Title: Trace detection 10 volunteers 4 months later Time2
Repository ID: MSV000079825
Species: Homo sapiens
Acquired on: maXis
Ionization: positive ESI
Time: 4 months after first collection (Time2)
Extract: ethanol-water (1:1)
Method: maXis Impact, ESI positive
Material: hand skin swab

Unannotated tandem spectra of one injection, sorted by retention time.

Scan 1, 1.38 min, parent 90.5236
Very strong (>50%): m/z 79.017, 88.023
Strong (20-50%): m/z 87.001, 89.019

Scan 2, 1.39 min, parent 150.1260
Very strong (>50%): m/z 150.128
Medium (5-20%): m/z 132.004
Weak (<5%): m/z 91.988, 114.093, 117.039, 125.012, 125.036, 128.021, 129.040, 130.960, 131.070, 133.075, 133.968, 135.043, 135.101, 138.858, 139.030, 139.060

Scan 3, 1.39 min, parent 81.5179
Very strong (>50%): m/z 79.014
Strong (20-50%): m/z 79.517
Medium (5-20%): m/z 79.092

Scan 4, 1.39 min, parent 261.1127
Very strong (>50%): m/z 132.102, 138.142, 143.105, 146.060, 151.074, 196.138, 244.112, 245.074
Strong (20-50%): m/z 114.052, 178.059, 183.095, 194.958, 198.111, 199.036, 223.973, 235.044, 243.137, 244.035

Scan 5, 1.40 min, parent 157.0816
Very strong (>50%): m/z 157.083
Medium (5-20%): m/z 90.934, 96.089, 97.066, 105.075, 106.994, 113.092, 115.043, 115.958, 116.972, 119.052, 123.937, 128.070, 137.063, 139.074, 140.107, 141.960, 147.031

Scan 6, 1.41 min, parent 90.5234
Very strong (>50%): m/z 79.016, 88.020
Strong (20-50%): m/z 90.526
Medium (5-20%): m/z 78.289, 78.737, 79.090, 79.248, 85.519

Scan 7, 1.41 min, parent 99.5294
Very strong (>50%): m/z 79.016, 88.023, 91.023, 97.009
Strong (20-50%): m/z 83.045

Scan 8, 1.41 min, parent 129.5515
Very strong (>50%): m/z 101.059, 109.041
Strong (20-50%): m/z 83.048, 84.045, 86.099, 111.041, 111.079, 117.035, 118.047, 123.039
Medium (5-20%): m/z 87.025, 113.062, 118.137, 118.874

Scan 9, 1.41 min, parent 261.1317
Very strong (>50%): m/z 261.133
Strong (20-50%): m/z 136.075, 143.103, 168.033, 169.157, 170.080, 171.032, 181.065, 184.098, 188.994, 196.083, 199.067, 201.108, 203.034, 215.065, 238.286, 245.074, 259.106

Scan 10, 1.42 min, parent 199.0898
Very strong (>50%): m/z 111.073, 119.085, 125.003, 133.970, 140.961, 156.958, 158.961, 159.067, 159.949, 165.053, 166.070, 167.072, 176.081, 176.977, 180.947, 181.086, 181.126, 188.056

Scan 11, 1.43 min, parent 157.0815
Very strong (>50%): m/z 157.084
Strong (20-50%): m/z 97.063
Medium (5-20%): m/z 107.000, 111.079, 116.001, 129.054, 134.942, 147.027
Weak (<5%): m/z 110.962, 146.111, 146.918

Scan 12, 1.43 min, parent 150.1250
Very strong (>50%): m/z 150.127
Medium (5-20%): m/z 128.016, 132.002
Weak (<5%): m/z 88.016, 99.001, 103.031, 104.011, 110.006, 112.962, 116.970, 122.079, 125.070, 131.926, 131.978, 134.095, 135.101, 139.032, 143.038

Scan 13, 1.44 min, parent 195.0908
Very strong (>50%): m/z 136.071, 195.088
Strong (20-50%): m/z 104.947, 110.010, 111.113, 117.035, 125.059, 128.021, 131.967, 133.081, 138.065, 155.051, 157.028, 169.015, 171.962, 172.014, 176.028, 188.928

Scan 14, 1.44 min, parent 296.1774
Very strong (>50%): m/z 183.097
Strong (20-50%): m/z 166.080, 184.060, 184.102
Medium (5-20%): m/z 113.132, 130.087, 136.077, 163.037, 176.025, 183.144, 187.026, 199.166, 237.108, 239.135, 255.105, 275.098, 279.160, 294.174

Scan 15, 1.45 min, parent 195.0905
Very strong (>50%): m/z 109.041, 115.079, 125.092, 133.087, 136.068, 138.067, 150.991, 153.006, 167.968, 168.033, 175.071, 177.006, 177.094, 179.955, 182.070, 190.980
Strong (20-50%): m/z 154.997, 179.070

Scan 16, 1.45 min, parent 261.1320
Very strong (>50%): m/z 261.132
Strong (20-50%): m/z 86.098, 109.096, 132.102, 158.094, 160.925, 177.155, 183.100, 184.109, 192.999, 193.043, 195.067, 199.059, 215.051, 233.031, 244.125, 245.066, 259.039

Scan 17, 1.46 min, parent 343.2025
Very strong (>50%): m/z 183.098
Strong (20-50%): m/z 327.201
Medium (5-20%): m/z 152.052, 155.096, 155.962, 157.082, 163.079, 173.073, 184.106, 212.072, 214.928, 247.129, 268.865, 272.119, 308.018, 316.111, 339.226, 341.344

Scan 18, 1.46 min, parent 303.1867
Very strong (>50%): m/z 116.070, 137.059, 157.080, 159.109, 172.059, 187.975, 192.013, 239.135, 243.038, 279.034, 303.184
Strong (20-50%): m/z 133.016, 143.111, 184.069, 192.993, 207.036, 209.999, 287.171

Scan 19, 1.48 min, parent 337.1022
Very strong (>50%): m/z 337.102
Strong (20-50%): m/z 139.048, 157.085, 157.102, 158.084, 161.094, 181.081, 183.111, 184.055, 188.072, 223.056, 223.097, 247.883, 315.082, 317.298, 330.124
Medium (5-20%): m/z 221.060, 307.173

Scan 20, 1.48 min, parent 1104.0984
Very strong (>50%): m/z 183.097
Strong (20-50%): m/z 184.102, 633.035, 657.917, 781.202, 782.961, 811.303, 895.100, 900.049, 944.109, 944.978, 1039.907, 1047.372, 1071.848
Medium (5-20%): m/z 284.150, 591.753, 891.941, 943.929

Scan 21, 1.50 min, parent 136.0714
Very strong (>50%): m/z 136.073
Medium (5-20%): m/z 88.023, 95.079, 103.023, 104.029, 115.026, 115.094, 117.960, 119.084, 124.048, 133.025
Weak (<5%): m/z 98.971, 109.064, 125.019

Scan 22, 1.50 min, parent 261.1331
Very strong (>50%): m/z 261.132
Medium (5-20%): m/z 107.045, 125.105, 132.131, 143.093, 180.091, 181.057, 187.097, 203.021, 211.010, 217.075, 233.034, 233.064, 243.932, 244.044, 245.067, 249.012, 253.093

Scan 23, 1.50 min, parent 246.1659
Very strong (>50%): m/z 108.991, 163.001, 170.072, 180.086, 183.104, 185.104, 205.105, 211.056, 217.072
Strong (20-50%): m/z 105.069, 119.084, 125.096, 181.057, 182.062, 191.101, 199.064, 227.051, 243.059

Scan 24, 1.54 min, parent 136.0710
Very strong (>50%): m/z 136.072
Medium (5-20%): m/z 88.023, 89.063, 91.052, 100.033, 111.016, 115.028, 131.017, 134.039
Weak (<5%): m/z 117.962, 119.043

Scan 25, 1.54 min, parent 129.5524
Very strong (>50%): m/z 95.048, 100.034, 103.047, 109.042, 111.000, 111.075, 113.053, 117.045, 118.046
Strong (20-50%): m/z 119.004
Medium (5-20%): m/z 84.049

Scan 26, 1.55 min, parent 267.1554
Very strong (>50%): m/z 267.156
Strong (20-50%): m/z 95.085, 127.121, 132.042, 144.107, 156.084, 158.079, 159.114, 162.981, 191.101, 207.065, 208.071, 209.077, 210.086, 227.015, 239.070, 244.984, 251.080

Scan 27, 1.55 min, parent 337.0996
Very strong (>50%): m/z 337.104
Strong (20-50%): m/z 111.056, 157.117, 167.082, 181.089, 183.097, 193.126, 197.037, 203.055, 207.099, 219.050, 223.095, 225.106, 226.122, 251.995, 255.012, 300.064, 315.029

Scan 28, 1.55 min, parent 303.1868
Very strong (>50%): m/z 116.066, 137.056, 294.082
Strong (20-50%): m/z 115.085, 123.119, 138.062, 143.102, 172.057, 173.059, 181.051, 194.075, 200.172, 214.016, 214.942, 256.964, 263.095, 268.200, 278.950

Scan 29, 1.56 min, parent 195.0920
Very strong (>50%): m/z 136.071, 195.088
Strong (20-50%): m/z 82.065, 100.989, 109.960, 120.044, 129.045, 135.117, 137.007, 143.093, 144.109, 150.995, 152.005, 154.069, 154.930, 163.047, 176.969, 182.116

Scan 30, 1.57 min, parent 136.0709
Very strong (>50%): m/z 136.073
Medium (5-20%): m/z 91.053, 109.035, 117.095, 117.936, 117.959, 124.015

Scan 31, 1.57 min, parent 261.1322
Very strong (>50%): m/z 261.135
Strong (20-50%): m/z 101.011, 131.006, 131.051, 143.112, 174.989, 180.083, 183.098, 208.023, 214.021, 223.062, 227.955, 237.065, 240.043, 244.118, 245.027, 245.060, 257.009

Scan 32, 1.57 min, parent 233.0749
Very strong (>50%): m/z 233.076
Strong (20-50%): m/z 106.094, 146.089, 146.998, 174.900, 186.977, 199.051, 201.097, 202.109, 203.018, 205.082, 206.925, 209.070, 210.981, 211.053, 211.097, 214.179, 224.035

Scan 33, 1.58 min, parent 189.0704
Very strong (>50%): m/z 143.999, 146.061, 189.074
Strong (20-50%): m/z 97.987, 105.963, 114.964, 115.051, 117.067, 131.045, 143.110, 143.958, 144.079, 145.095, 166.984, 167.067, 167.961, 171.070, 172.957

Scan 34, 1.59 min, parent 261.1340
Very strong (>50%): m/z 95.045, 132.037, 132.103, 132.124, 172.949, 173.036, 183.097, 199.056, 210.034, 213.059, 215.015, 216.067, 230.087, 245.030, 245.066, 251.077, 256.942
Strong (20-50%): m/z 123.011

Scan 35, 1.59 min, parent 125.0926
Very strong (>50%): m/z 125.096
Strong (20-50%): m/z 84.958, 107.083, 115.028
Medium (5-20%): m/z 106.002, 106.975, 115.913

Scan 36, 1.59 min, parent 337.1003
Very strong (>50%): m/z 183.104, 223.092, 337.103
Strong (20-50%): m/z 125.094, 179.030, 199.092, 205.095, 206.094, 225.070, 225.105, 229.104, 257.073, 263.090, 273.111, 291.086, 316.926, 319.283, 335.175

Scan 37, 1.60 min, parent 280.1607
Very strong (>50%): m/z 280.159
Strong (20-50%): m/z 135.039, 137.098, 151.035, 151.089, 153.950, 161.134, 180.091, 197.065, 214.948, 217.075, 223.095, 242.789, 268.066
Medium (5-20%): m/z 129.874, 167.074, 195.029, 239.045

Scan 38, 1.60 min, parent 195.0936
Very strong (>50%): m/z 89.057, 95.048, 100.033, 109.064, 119.085, 120.042, 130.062, 133.053, 133.089, 138.062, 149.090, 154.079, 173.083, 176.060, 186.955, 192.057
Strong (20-50%): m/z 177.157, 187.067

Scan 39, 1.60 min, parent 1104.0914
Very strong (>50%): m/z 183.098
Strong (20-50%): m/z 184.100
Medium (5-20%): m/z 181.083, 257.143, 461.808, 498.144, 505.755, 588.987, 599.150, 653.915, 715.024, 810.600, 839.024, 909.892, 921.292, 943.987, 1012.740, 1048.732

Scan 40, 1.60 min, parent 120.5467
Very strong (>50%): m/z 84.958, 102.977, 109.039, 118.044, 118.969

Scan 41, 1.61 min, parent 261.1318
Very strong (>50%): m/z 261.133
Strong (20-50%): m/z 102.054, 132.101, 143.108, 183.096, 198.114, 228.081, 244.060
Medium (5-20%): m/z 84.038, 125.059, 128.950, 180.086, 184.093, 197.039, 215.033, 215.135, 230.090, 245.105

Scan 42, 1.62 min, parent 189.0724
Very strong (>50%): m/z 146.059
Strong (20-50%): m/z 170.059, 189.073
Medium (5-20%): m/z 97.991, 105.961, 114.966, 118.066, 121.063, 125.989, 131.971, 143.072, 143.103, 144.088, 148.030, 149.954, 169.051, 175.121, 183.165

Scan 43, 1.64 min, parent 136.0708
Very strong (>50%): m/z 136.071
Strong (20-50%): m/z 85.048, 93.951
Medium (5-20%): m/z 119.048, 132.040, 132.965

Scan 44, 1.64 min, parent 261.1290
Very strong (>50%): m/z 261.130
Strong (20-50%): m/z 107.084, 125.092, 132.100, 167.116, 181.091, 183.099, 184.100, 198.113, 199.045, 199.065, 201.125, 221.093, 244.106, 244.299, 245.015, 245.130, 255.054

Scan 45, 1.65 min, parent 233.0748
Very strong (>50%): m/z 233.078
Strong (20-50%): m/z 100.985, 105.026, 123.077, 146.032, 146.990, 159.029, 172.981, 177.006, 187.091, 199.048, 214.917, 220.064
Medium (5-20%): m/z 175.094, 218.114

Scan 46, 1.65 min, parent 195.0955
Very strong (>50%): m/z 136.069
Strong (20-50%): m/z 89.061, 118.059, 120.084, 121.098, 122.021, 138.065, 146.051, 147.993, 151.065, 154.979, 170.974, 171.018, 172.978, 175.060, 179.067, 183.082, 192.167

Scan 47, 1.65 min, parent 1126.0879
Very strong (>50%): m/z 188.067, 205.098
Strong (20-50%): m/z 121.936, 154.047, 159.097, 189.070, 206.100, 476.416, 566.964, 608.982, 723.929, 736.686, 922.002, 923.026
Medium (5-20%): m/z 233.077, 546.054, 805.977, 838.730

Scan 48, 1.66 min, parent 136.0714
Very strong (>50%): m/z 136.073
Medium (5-20%): m/z 95.050, 104.861, 110.071, 117.984, 119.085, 120.042, 124.039, 127.874, 133.030
Weak (<5%): m/z 133.060

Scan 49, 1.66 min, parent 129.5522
Very strong (>50%): m/z 84.958, 110.983, 118.043
Strong (20-50%): m/z 83.101, 99.001, 111.987, 113.066, 116.931, 125.045
Medium (5-20%): m/z 127.101
Weak (<5%): m/z 102.058

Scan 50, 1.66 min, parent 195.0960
Very strong (>50%): m/z 136.072
Strong (20-50%): m/z 91.021, 100.027, 107.088, 111.027, 118.109, 129.106, 131.006, 133.087, 138.072, 143.036, 152.047, 153.055, 154.052, 165.986, 173.070, 174.072, 178.086

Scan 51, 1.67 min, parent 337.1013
Very strong (>50%): m/z 225.111, 256.977, 337.099
Strong (20-50%): m/z 130.055, 171.127, 184.112, 210.972, 223.091, 224.097, 255.114, 264.005, 273.075, 289.134, 291.117, 297.083, 303.106, 316.972, 318.121

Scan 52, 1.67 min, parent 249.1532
Very strong (>50%): m/z 136.070
Strong (20-50%): m/z 93.074, 115.954, 134.970, 162.986, 176.076, 188.108, 198.964, 209.077, 215.068, 219.000, 225.005, 232.072, 249.157
Medium (5-20%): m/z 187.130, 205.082, 216.047, 221.067

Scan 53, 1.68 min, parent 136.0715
Very strong (>50%): m/z 136.073
Strong (20-50%): m/z 91.060, 98.060, 117.037, 121.087, 127.065
Medium (5-20%): m/z 80.961, 93.066, 94.942, 101.947, 117.958, 118.965, 124.057, 124.117

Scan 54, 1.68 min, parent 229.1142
Very strong (>50%): m/z 183.115
Strong (20-50%): m/z 112.074, 118.084, 133.011, 136.079, 139.072, 151.070, 160.057, 165.176, 167.077, 173.023, 175.119, 186.955, 198.125, 202.036, 209.939, 211.097, 216.085

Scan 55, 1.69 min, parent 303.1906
Very strong (>50%): m/z 116.071, 303.193
Strong (20-50%): m/z 123.118, 141.126, 143.107, 151.006, 172.063, 181.145, 189.021, 193.048, 199.174, 251.175, 263.065, 273.104, 279.034, 279.057, 284.083, 285.282

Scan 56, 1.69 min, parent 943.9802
Very strong (>50%): m/z 943.988
Strong (20-50%): m/z 181.073, 462.929, 465.382, 485.898, 752.108, 773.081, 781.036, 858.133, 941.019
Medium (5-20%): m/z 498.993, 523.094, 536.184, 578.994, 588.134, 592.771, 615.044, 855.890

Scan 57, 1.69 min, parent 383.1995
Very strong (>50%): m/z 183.094, 225.109
Strong (20-50%): m/z 92.019, 181.073, 188.071, 223.095, 224.100, 252.075, 253.153, 263.068, 271.102, 273.115, 274.976, 285.171, 291.015, 291.126, 315.242, 371.011

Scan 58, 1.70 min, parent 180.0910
Very strong (>50%): m/z 84.964, 99.044, 124.048, 129.038, 134.963, 139.032, 147.044, 150.027, 160.057, 170.062
Strong (20-50%): m/z 95.045, 106.990, 111.964, 125.052, 139.961, 143.954, 157.969, 163.070

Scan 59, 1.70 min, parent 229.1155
Very strong (>50%): m/z 183.113, 229.118
Strong (20-50%): m/z 86.099, 105.033, 109.112, 113.062, 119.095, 167.069, 175.060, 187.919, 211.112
Medium (5-20%): m/z 118.082, 149.058, 180.072, 189.125, 198.133, 219.020, 226.003

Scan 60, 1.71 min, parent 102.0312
Very strong (>50%): m/z 79.016, 88.023
Strong (20-50%): m/z 97.029, 100.033
Medium (5-20%): m/z 78.880, 84.961, 88.051, 90.023

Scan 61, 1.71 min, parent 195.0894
Very strong (>50%): m/z 195.089
Strong (20-50%): m/z 98.983, 110.985, 134.905, 136.068, 138.067, 142.123, 149.085, 151.040, 157.018
Medium (5-20%): m/z 106.069, 125.052, 130.999, 136.086, 139.048, 150.015, 153.053, 168.061

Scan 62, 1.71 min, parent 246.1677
Very strong (>50%): m/z 116.085, 166.055, 199.063, 207.102, 227.064, 246.172
Strong (20-50%): m/z 100.079, 109.100, 128.955, 134.099, 144.111, 160.019, 177.118, 188.095, 192.976, 207.059, 215.062, 223.149

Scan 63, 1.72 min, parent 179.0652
Very strong (>50%): m/z 101.983, 105.033, 115.115, 124.050, 125.101, 128.952, 132.003, 137.068, 139.013, 142.054, 157.972, 159.962, 167.046, 179.066
Strong (20-50%): m/z 117.101, 143.110, 176.057

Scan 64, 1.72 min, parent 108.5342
Very strong (>50%): m/z 86.026, 88.988, 95.012

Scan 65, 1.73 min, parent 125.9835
Very strong (>50%): m/z 84.958
Strong (20-50%): m/z 99.004, 100.035, 100.988, 107.080, 109.987, 111.979, 115.002, 115.028, 118.040, 124.030
Medium (5-20%): m/z 97.987

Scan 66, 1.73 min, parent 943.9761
Very strong (>50%): m/z 329.018, 329.972, 343.056, 498.663, 533.302, 549.584, 559.624, 571.561, 604.060, 620.990, 674.977, 693.035, 695.127, 721.061, 737.112, 739.476, 777.862, 875.982

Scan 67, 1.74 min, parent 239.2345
Very strong (>50%): m/z 109.106, 133.085, 136.070, 165.081, 171.044, 179.075, 179.117, 181.094, 199.109, 239.233
Strong (20-50%): m/z 95.081, 133.105, 137.138, 163.073, 178.960, 196.900, 199.972, 229.072

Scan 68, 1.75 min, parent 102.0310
Very strong (>50%): m/z 79.016, 88.022
Strong (20-50%): m/z 97.028
Medium (5-20%): m/z 80.020, 82.021, 84.960, 91.026, 100.030, 100.051, 102.029
Weak (<5%): m/z 99.923

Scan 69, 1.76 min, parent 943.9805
Very strong (>50%): m/z 262.133, 943.986
Strong (20-50%): m/z 199.051, 377.920, 398.990, 425.651, 442.887, 452.213, 459.893, 471.325, 496.976, 513.975, 672.231, 719.048, 749.081, 791.090, 793.017, 803.143

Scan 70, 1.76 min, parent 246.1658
Very strong (>50%): m/z 246.167
Strong (20-50%): m/z 115.079, 158.072, 165.099, 184.988, 199.065, 205.093, 207.062, 220.044, 223.080, 231.194
Medium (5-20%): m/z 85.028, 88.074, 136.916, 176.969, 210.984, 229.176, 237.004

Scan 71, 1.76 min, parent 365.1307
Very strong (>50%): m/z 148.054, 157.082, 179.067, 183.102, 188.067, 207.070, 215.901, 224.098, 249.141, 274.112, 282.990, 293.100, 309.063, 321.120, 331.166, 338.698, 343.204, 363.114

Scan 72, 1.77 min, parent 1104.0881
Very strong (>50%): m/z 183.098
Strong (20-50%): m/z 132.981, 181.076, 182.086, 184.101, 185.101, 187.040, 227.078, 265.115, 351.397, 481.495, 698.879, 762.002, 772.018, 836.581, 943.967, 1057.114
Medium (5-20%): m/z 748.438

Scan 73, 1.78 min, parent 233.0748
Very strong (>50%): m/z 109.060, 117.960, 123.081, 127.009, 131.097, 131.994, 173.135, 181.019, 181.038, 186.110, 197.107, 201.071, 205.990, 215.089, 233.077
Strong (20-50%): m/z 118.998, 173.080, 215.016

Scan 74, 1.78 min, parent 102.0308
Very strong (>50%): m/z 79.017, 88.024
Strong (20-50%): m/z 82.026, 91.027, 95.031, 96.915, 97.025, 100.029
Medium (5-20%): m/z 87.956, 92.086, 97.050, 98.035, 98.911, 98.925
Weak (<5%): m/z 79.067
